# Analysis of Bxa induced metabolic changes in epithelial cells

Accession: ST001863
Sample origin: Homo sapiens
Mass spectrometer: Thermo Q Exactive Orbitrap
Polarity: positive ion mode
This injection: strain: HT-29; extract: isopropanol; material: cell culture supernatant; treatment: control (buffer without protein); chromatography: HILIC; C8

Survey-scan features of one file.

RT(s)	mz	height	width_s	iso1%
804	146.165	4.0e4	153	-
805	132.102	1.1e5	3	-
807	158.027	1.8e5	4	-
807	144.982	6.7e4	4	-
809	132.102	1.1e5	2	-
809	144.982	6.8e4	3	-
810	163.133	1.8e5	3	-
810	125.986	1.8e5	13	-
812	163.133	1.7e5	1	-
812	399.251	3.6e4	327	-
813	158.027	1.9e5	6	-
814	132.102	1.1e5	5	-
814	100.112	2.3e4	362	-
815	114.091	2.4e4	317	-
815	144.982	6.9e4	7	-
816	132.102	1.1e5	4	-
816	74.096	8.8e4	2	-
816	170.081	6.3e4	3	-
817	158.027	1.8e5	11	-
818	86.096	4.5e4	13	-
818	74.096	9.2e4	17	-
819	214.096	2.0e4	24	-
820	163.133	1.9e5	9	-
820	162.076	6.4e4	110	9
821	182.985	7.7e4	17	-
821	125.986	1.7e5	6	-
821	203.081	1.3e5	28	-
826	132.102	1.1e5	2	-
826	182.985	8.0e4	2	-
828	163.133	1.8e5	4	-
828	344.228	2.2e4	291	-
829	132.102	1.1e5	3	-
829	158.027	1.8e5	4	-
830	158.027	1.7e5	1	-
830	144.982	6.5e4	4	-
831	132.102	1.1e5	8	-
831	125.986	1.7e5	20	-
833	163.133	1.8e5	9	-
835	214.084	1.9e4	12	-
835	158.027	1.8e5	6	-
837	144.982	6.8e4	6	-
839	86.096	4.4e4	133	-
839	210.058	2.1e4	244	-
840	132.102	1.1e5	6	-
842	113.964	5.6e4	121	-
842	158.027	1.9e5	12	-
844	144.982	7.5e4	10	-
844	171.149	6.4e4	224	-
845	163.133	1.8e5	10	-
845	128.071	4.9e4	84	-
847	144.066	2.5e4	321	-
848	163.133	1.8e5	3	-
851	214.096	2.0e4	33	-
851	163.133	1.8e5	7	-
851	300.202	2.2e4	276	-
852	125.986	1.7e5	10	-
852	214.084	2.2e4	11	-
853	132.102	1.0e5	3	-
853	158.027	1.9e5	7	-
855	144.982	7.3e4	8	-
856	132.102	1.1e5	3	-
856	113.964	6.0e4	37	-
860	144.982	7.5e4	6	-
861	214.084	1.9e4	6	-
862	132.102	1.1e5	11	-
862	163.133	1.8e5	7	-
863	144.982	7.2e4	2	-
865	214.084	1.9e4	11	-
866	158.027	1.8e5	3	-
866	144.982	7.6e4	4	-
867	163.133	1.8e5	4	-
868	170.081	5.5e4	10	-
868	163.133	1.8e5	2	-
871	132.102	9.9e4	3	-
872	125.986	1.8e5	15	-
872	74.096	1.0e5	43	5
873	203.085	1.6e5	1	17
873	189.070	8.7e4	1	9
873	204.093	5.5e4	1	-
873	215.073	4.2e4	1	-
873	173.453	2.2e4	2	-
873	190.065	1.9e4	2	-
873	144.982	7.0e4	4	-
874	214.096	2.1e4	17	-
876	118.065	5.9e4	82	-
878	170.081	5.8e4	77	-
880	144.982	7.4e4	7	-
882	214.084	1.9e4	15	-
885	128.071	4.8e4	87	-
886	214.096	2.0e4	6	-
887	132.102	1.0e5	15	-
887	74.096	9.7e4	23	-
890	144.982	7.4e4	22	-
891	195.123	4.0e4	319	-
892	163.133	1.8e5	8	-
893	214.084	1.9e4	9	-
893	132.102	1.0e5	4	-
894	113.964	5.8e4	24	-
894	162.076	6.3e4	85	-
894	125.986	1.7e5	10	-
895	158.027	1.9e5	31	-
895	182.985	8.8e4	71	6
896	432.281	1.9e4	300	-
899	159.969	5.5e4	154	-
900	163.133	1.8e5	3	-
901	158.027	1.9e5	3	-
904	74.096	9.0e4	8	-
904	144.982	7.2e4	1	-
906	125.986	1.7e5	2	-
906	118.065	5.7e4	14	-
907	271.917	2.3e4	224	-
909	158.027	1.8e5	7	-
909	187.999	2.5e4	225	-
910	163.133	1.9e5	6	-
910	132.102	9.8e4	3	-
911	158.027	1.9e5	2	-
911	163.133	1.8e5	2	-
912	144.982	7.5e4	4	5
913	132.102	1.0e5	3	-
915	163.133	1.8e5	3	-
915	144.982	7.3e4	4	-
917	158.027	1.8e5	2	-
917	132.102	1.0e5	4	-
917	113.964	6.3e4	27	-
918	163.133	1.8e5	2	-
920	163.133	1.9e5	12	-
920	125.986	1.7e5	10	-
921	158.027	1.9e5	4	-
922	132.102	1.1e5	6	-
923	158.027	1.8e5	2	-
923	214.096	2.0e4	40	-
924	144.982	7.4e4	3	-
927	132.102	1.1e5	7	-
928	158.027	1.9e5	9	-
928	125.986	1.7e5	4	-
928	144.982	7.4e4	9	-
929	125.986	1.7e5	2	-
931	100.076	3.9e4	306	-
931	132.102	9.0e4	2	-
932	125.986	1.7e5	11	-
932	366.865	2.1e4	222	-
933	163.133	1.7e5	3	-
933	132.102	9.6e4	1	-
933	146.980	4.0e4	294	-
934	132.102	1.0e5	3	-
934	118.065	5.7e4	29	-
934	182.985	9.1e4	56	-
937	163.133	1.8e5	3	-
937	144.982	7.6e4	5	-
939	239.149	3.7e4	318	-
940	74.096	9.7e4	46	-
940	144.982	8.0e4	2	-
940	388.254	2.4e4	258	-
941	214.084	2.1e4	15	-
943	132.102	8.0e4	2	-
943	144.982	7.6e4	2	-
943	163.133	1.8e5	2	-
943	158.027	1.9e5	2	-
944	125.986	1.6e5	3	-
944	132.102	9.7e4	7	-
944	304.895	2.8e4	248	-
946	158.027	1.7e5	3	-
946	144.982	7.3e4	4	-
949	132.102	9.9e4	5	-
950	125.986	1.7e5	10	-
950	158.027	1.8e5	4	-
950	144.982	7.8e4	6	6
951	113.964	6.3e4	23	-
952	298.878	2.8e4	224	-
952	163.133	1.8e5	2	-
954	163.133	1.7e5	2	-
955	203.081	1.7e5	41	-
957	141.000	7.1e4	173	-
958	215.089	2.4e4	4	-
958	124.087	5.1e4	3	-
